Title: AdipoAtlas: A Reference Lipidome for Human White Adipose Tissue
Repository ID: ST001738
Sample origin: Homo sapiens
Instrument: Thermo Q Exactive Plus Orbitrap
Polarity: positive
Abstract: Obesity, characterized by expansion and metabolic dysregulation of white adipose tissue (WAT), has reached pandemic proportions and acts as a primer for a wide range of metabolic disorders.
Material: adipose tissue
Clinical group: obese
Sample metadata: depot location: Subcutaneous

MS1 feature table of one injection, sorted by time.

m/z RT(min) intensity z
214.095 15.27 2.2e6 -
103.956 15.30 2.4e6 -
146.980 15.32 4.8e6 1
214.084 15.32 2.3e6 -
118.087 15.35 2.3e6 -
158.027 15.36 2.8e7 1
141.000 15.39 8.3e6 -
158.027 15.40 2.6e7 -
100.076 15.40 4.3e6 -
100.076 15.42 4.6e6 -
149.023 15.42 2.5e6 -
144.982 15.43 1.0e7 -
146.980 15.43 4.6e6 -
212.074 15.46 2.2e6 -
149.023 15.47 2.7e6 -
769.632 15.50 1.2e7 1
765.680 15.50 8.8e6 1
785.606 15.51 8.3e6 1
214.084 15.51 2.4e6 -
118.087 15.51 2.4e6 -
103.956 15.52 2.4e6 -
764.676 15.53 1.7e7 -
146.980 15.53 4.5e6 -
100.076 15.55 4.3e6 -
149.023 15.56 2.4e6 -
149.023 15.59 2.5e6 -
103.956 15.61 2.5e6 -
146.980 15.64 4.7e6 -
118.087 15.65 2.3e6 -
792.698 15.68 2.3e6 -
790.692 15.69 1.6e7 -
158.027 15.72 2.6e7 -
144.982 15.72 9.9e6 -
791.695 15.72 8.5e6 -
812.625 15.72 3.8e6 1
118.087 15.72 2.2e6 -
100.076 15.73 4.6e6 -
795.647 15.74 1.0e7 1
141.001 15.74 8.2e6 -
146.980 15.74 4.8e6 -
149.023 15.74 2.5e6 -
103.956 15.74 2.5e6 -
217.089 15.74 2.0e6 -
811.621 15.75 7.4e6 -
214.095 15.75 2.3e6 -
214.084 15.76 2.3e6 -
118.087 15.78 2.2e6 -
103.132 15.80 1.2e7 -
146.980 15.83 4.8e6 -
158.027 15.83 2.8e7 1
100.076 15.88 4.6e6 -
144.982 15.90 1.0e7 -
118.087 15.90 2.6e6 -
141.001 15.93 8.7e6 -
214.085 15.93 2.7e6 -
149.024 15.93 2.6e6 -
144.982 16.00 1.0e7 -
141.001 16.00 8.3e6 -
103.956 16.00 2.5e6 -
212.074 16.00 2.2e6 -
214.095 16.00 2.2e6 -
103.132 16.05 1.0e7 -
118.087 16.05 2.3e6 -
215.089 16.06 2.8e6 -
158.027 16.07 2.7e7 -
141.001 16.07 8.2e6 -
100.076 16.07 4.6e6 -
212.074 16.07 2.2e6 -
214.085 16.09 2.5e6 -
214.085 16.09 2.1e6 -
100.076 16.11 4.6e6 -
118.087 16.12 2.1e6 -
159.011 16.14 2.1e6 -
158.027 16.15 2.6e7 -
103.956 16.16 2.5e6 -
149.023 16.17 2.8e6 -
214.095 16.17 2.1e6 -
118.087 16.19 2.2e6 -
144.982 16.22 9.8e6 -
100.076 16.23 4.5e6 -
118.087 16.27 2.2e6 -
158.027 16.28 2.6e7 -
214.084 16.28 2.5e6 -
141.001 16.29 8.7e6 -
103.956 16.29 2.4e6 -
158.027 16.30 2.7e7 -
118.087 16.30 2.2e6 -
146.980 16.31 4.9e6 -
144.982 16.33 9.9e6 -
822.666 16.34 6.5e6 1
103.956 16.34 2.4e6 -
816.708 16.34 1.8e7 1
837.637 16.35 8.0e6 1
821.663 16.36 1.1e7 -
103.132 16.38 1.0e7 -
118.087 16.38 2.2e6 -
214.085 16.39 2.5e6 -
144.982 16.41 9.8e6 -
158.027 16.43 2.6e7 -
146.980 16.43 4.7e6 -
226.952 16.43 3.0e6 1
214.095 16.43 2.6e6 -
103.956 16.44 2.5e6 -
100.076 16.45 4.4e6 -
214.085 16.45 2.3e6 -
199.189 16.46 2.5e6 -
103.132 16.47 9.8e6 -
141.001 16.49 8.1e6 -
214.095 16.50 2.2e6 -
144.982 16.51 1.0e7 -
100.076 16.57 4.6e6 -
118.087 16.57 2.3e6 -
778.692 16.58 2.0e6 1
141.000 16.59 8.5e6 -
158.027 16.60 2.7e7 -
146.980 16.64 4.7e6 -
103.956 16.64 2.7e6 -
226.952 16.68 3.1e6 -
845.663 16.68 2.6e6 1
840.708 16.69 3.2e6 -
141.000 16.70 8.6e6 -
149.023 16.70 2.6e6 -
214.085 16.71 2.3e6 -
118.087 16.71 2.2e6 -
861.637 16.71 2.0e6 1
146.980 16.75 5.1e6 -
100.076 16.75 4.8e6 -
103.132 16.76 1.0e7 -
103.956 16.76 2.5e6 -
158.027 16.77 2.7e7 -
141.000 16.77 8.3e6 -
214.084 16.77 2.4e6 -
149.023 16.78 2.8e6 -
215.089 16.78 2.7e6 -
118.087 16.79 2.2e6 -
103.956 16.80 2.4e6 -
847.679 16.81 7.9e6 1
863.653 16.81 5.8e6 1
103.956 16.86 2.3e6 -
159.011 16.87 2.1e6 -
866.723 16.87 2.1e6 -
158.027 16.89 2.6e7 -
672.596 16.89 5.4e6 1
214.095 16.89 2.3e6 1
677.551 16.90 4.1e6 1
100.076 16.91 4.0e6 -
149.023 16.92 2.7e6 -
144.982 16.92 1.0e7 -
141.000 16.92 7.9e6 -
103.956 16.94 2.5e6 -
141.000 16.95 8.5e6 -
100.076 16.98 4.0e6 -
873.694 16.99 5.2e6 1
889.668 16.99 3.3e6 1
212.074 17.00 2.2e6 -
141.000 17.02 7.8e6 -
762.609 17.02 2.7e6 1
214.085 17.02 2.4e6 -
745.631 17.04 1.0e7 1
158.027 17.05 2.5e7 -
761.605 17.05 5.4e6 -
146.980 17.07 4.7e6 -
740.676 17.09 3.7e7 1
141.000 17.09 8.4e6 -
214.095 17.12 2.1e6 -
144.982 17.13 9.7e6 -
773.654 17.14 2.6e6 -
149.023 17.16 2.3e6 -
768.698 17.17 1.4e7 1
787.621 17.17 9.3e6 1
103.956 17.17 2.3e6 -
771.647 17.18 1.9e7 1
816.707 17.18 5.0e6 1
892.739 17.18 3.3e6 1
100.076 17.19 4.9e6 -
158.027 17.20 2.6e7 -
766.692 17.22 9.8e7 1
215.089 17.24 2.6e6 -
214.095 17.27 2.2e6 1
842.723 17.30 1.4e7 1
918.754 17.30 2.8e6 -
146.980 17.32 4.0e6 -
100.076 17.33 4.6e6 -
141.000 17.35 7.6e6 -
226.951 17.36 2.1e6 -
214.095 17.36 2.0e6 -
100.076 17.40 4.5e6 -
214.084 17.42 2.4e6 -
149.023 17.43 2.2e6 -
830.723 17.43 2.2e6 -
158.027 17.44 2.7e7 -
103.956 17.44 2.2e6 -
214.095 17.47 2.2e6 -
214.085 17.49 2.1e6 -
159.011 17.51 2.0e6 -
100.076 17.52 4.3e6 -
103.956 17.52 2.1e6 -
141.000 17.54 8.2e6 -
146.980 17.56 4.2e6 -
149.023 17.56 2.4e6 -
214.084 17.56 2.2e6 -
797.663 17.64 2.0e7 1
813.637 17.64 8.9e6 1
159.030 17.64 1.9e6 -
100.076 17.65 4.9e6 -
214.084 17.66 2.3e6 -
158.027 17.67 2.5e7 -
141.000 17.67 7.5e6 -
103.956 17.67 2.1e6 -
100.076 17.69 4.5e6 -
146.980 17.69 3.6e6 -
214.095 17.69 2.0e6 -
158.027 17.71 2.5e7 -
868.738 17.72 1.8e7 1
754.692 17.73 2.2e6 -
825.685 17.74 4.3e6 1
159.011 17.75 2.3e6 -
846.754 17.78 2.7e6 -
158.027 17.80 2.2e7 -
823.678 17.81 2.6e7 1
100.076 17.81 4.4e6 -
839.652 17.83 1.1e7 1
141.001 17.83 6.1e6 -
158.027 17.84 2.6e7 -
141.000 17.85 7.8e6 -
214.095 17.85 2.4e6 1
214.084 17.88 2.3e6 -
214.095 17.94 2.1e6 -
158.027 17.96 2.2e7 -
842.723 17.96 5.8e6 1
856.739 17.96 2.3e6 -
141.000 17.99 7.9e6 -
918.754 18.00 3.7e6 -
159.011 18.02 2.1e6 1
125.986 18.03 2.0e6 1
919.757 18.04 2.4e6 -
158.027 18.06 2.4e7 -
944.770 18.06 2.2e6 -
100.076 18.08 4.6e6 -
214.084 18.10 2.3e6 -
874.697 18.10 2.1e6 -
146.980 18.12 3.9e6 -
159.030 18.12 2.0e6 -
149.023 18.13 2.1e6 -
754.692 18.15 3.5e6 1
214.084 18.15 2.6e6 -
103.132 18.17 9.1e6 -
141.000 18.19 8.2e6 -
158.027 18.19 2.8e7 -
146.980 18.23 3.9e6 -
850.697 18.24 1.1e7 1
149.023 18.24 2.1e6 -
865.668 18.25 9.2e6 1
100.076 18.26 4.4e6 -
849.694 18.26 1.9e7 -
214.084 18.27 2.2e6 -
780.707 18.28 1.1e7 1
785.663 18.28 2.0e6 -
214.095 18.30 2.0e6 -
158.027 18.31 2.6e7 -
103.956 18.34 2.3e6 -
214.084 18.34 2.2e6 -
811.678 18.43 2.0e6 -
100.076 18.44 4.6e6 -
214.095 18.44 2.0e6 -
807.726 18.45 8.5e6 -
214.085 18.46 2.1e6 -
159.011 18.47 2.1e6 -
158.027 18.49 2.6e7 -
141.000 18.49 8.0e6 -
806.723 18.51 1.6e7 -
808.730 18.51 2.5e6 1
103.956 18.51 2.0e6 -
141.000 18.52 8.0e6 -
214.095 18.52 2.3e6 -
214.084 18.57 1.9e6 -
100.076 18.58 4.5e6 -
149.023 18.59 2.1e6 -
141.000 18.62 7.2e6 -
926.729 18.66 2.1e6 1
149.023 18.70 2.2e6 -
158.027 18.71 2.7e7 -
925.725 18.71 3.3e6 -
141.000 18.73 8.2e6 -
144.982 18.74 7.7e6 -
214.095 18.74 2.1e6 -
149.023 18.76 2.5e6 -
214.085 18.78 2.0e6 -
100.076 18.79 4.5e6 -
215.089 18.81 2.4e6 -
873.694 18.82 2.6e6 1
868.739 18.83 1.2e7 1
882.754 18.83 2.2e6 -
837.694 18.86 3.1e6 1
832.739 18.88 2.0e7 1
100.076 18.88 4.5e6 -
141.000 18.91 7.8e6 -
899.710 18.91 4.4e6 -
915.684 18.91 2.1e6 -
158.027 18.92 2.6e7 -
894.754 18.95 2.2e7 1
944.770 18.95 2.3e6 1
214.084 18.95 2.1e6 -
900.713 18.96 2.5e6 -
158.027 18.96 2.5e7 -
103.132 18.99 8.6e6 -
158.027 19.00 2.6e7 1
214.095 19.00 2.0e6 -
875.710 19.02 2.0e7 1
100.076 19.02 4.5e6 -
891.684 19.03 8.3e6 1
215.089 19.06 2.3e6 -
214.085 19.06 2.1e6 -
103.132 19.09 8.9e6 -
903.732 19.09 3.1e6 -
899.779 19.10 5.6e6 1
149.023 19.11 2.3e6 -
901.725 19.13 1.5e7 1
917.699 19.14 6.4e6 1
215.089 19.14 2.4e6 -
970.786 19.14 2.1e6 -
144.982 19.15 7.4e6 -
158.027 19.17 2.4e7 -
214.085 19.18 2.0e6 -
144.982 19.19 7.2e6 -
214.095 19.21 2.0e6 -
789.637 19.22 2.5e6 1
212.074 19.22 2.1e6 -
773.663 19.23 6.1e6 1
100.076 19.23 4.7e6 -
705.582 19.23 2.0e6 1
771.717 19.25 3.0e6 1
768.707 19.26 9.8e7 1
158.027 19.26 2.5e7 -
141.000 19.26 7.6e6 -
100.076 19.26 4.2e6 -
683.601 19.26 4.0e6 1
908.770 19.26 2.0e6 -
700.627 19.27 2.0e7 1
103.956 19.27 2.2e6 -
146.980 19.28 3.7e6 -
215.089 19.31 2.2e6 -
198.185 19.32 1.2e7 -
815.652 19.32 7.1e6 1
146.980 19.32 3.0e6 -
799.678 19.33 1.8e7 1
844.738 19.34 2.9e7 1
103.132 19.34 7.3e6 -
215.089 19.34 2.3e6 -
858.754 19.34 1.5e7 1
794.762 19.35 2.9e6 1
141.000 19.37 7.3e6 -
103.132 19.37 6.4e6 -
146.980 19.39 3.0e6 -
495.441 19.39 2.5e6 -
102.128 19.41 8.5e7 -
158.027 19.41 2.1e7 -
100.076 19.42 4.5e6 -
820.779 19.43 3.0e6 -
141.000 19.44 6.6e6 -
920.770 19.45 3.4e7 1
848.770 19.46 2.2e6 1
198.186 19.47 9.7e6 -
826.697 19.48 1.2e7 1
946.785 19.48 1.1e7 -
841.668 19.48 7.1e6 1
521.456 19.48 4.2e6 -
824.751 19.49 3.8e6 -
948.792 19.49 3.2e6 1
823.748 19.53 2.3e7 -
947.789 19.53 8.6e6 -
215.089 19.53 2.3e6 -
102.128 19.55 7.4e7 1
549.488 19.56 2.4e6 -
216.085 19.58 1.2e7 -
144.982 19.60 5.9e6 -
820.698 19.62 4.0e6 1
820.706 19.62 3.7e6 1
158.027 19.65 2.2e7 -
215.089 19.65 2.1e6 -
214.085 19.66 2.1e6 -
146.980 19.68 2.6e6 -
102.128 19.69 8.0e7 1
884.770 19.71 6.5e6 1
102.128 19.73 8.0e7 1
158.027 19.74 2.3e7 -
100.076 19.74 4.2e6 -
144.982 19.75 6.4e6 -
102.128 19.77 8.7e7 -
216.085 19.77 1.3e7 -
141.000 19.78 7.4e6 -
825.694 19.80 2.1e7 -
547.472 19.80 2.1e6 -
102.128 19.81 8.5e7 -
215.089 19.81 2.5e6 -
198.185 19.82 1.2e7 -
102.128 19.83 8.3e7 1
216.085 19.84 1.2e7 -
146.980 19.84 2.7e6 -
783.726 19.85 2.2e6 -
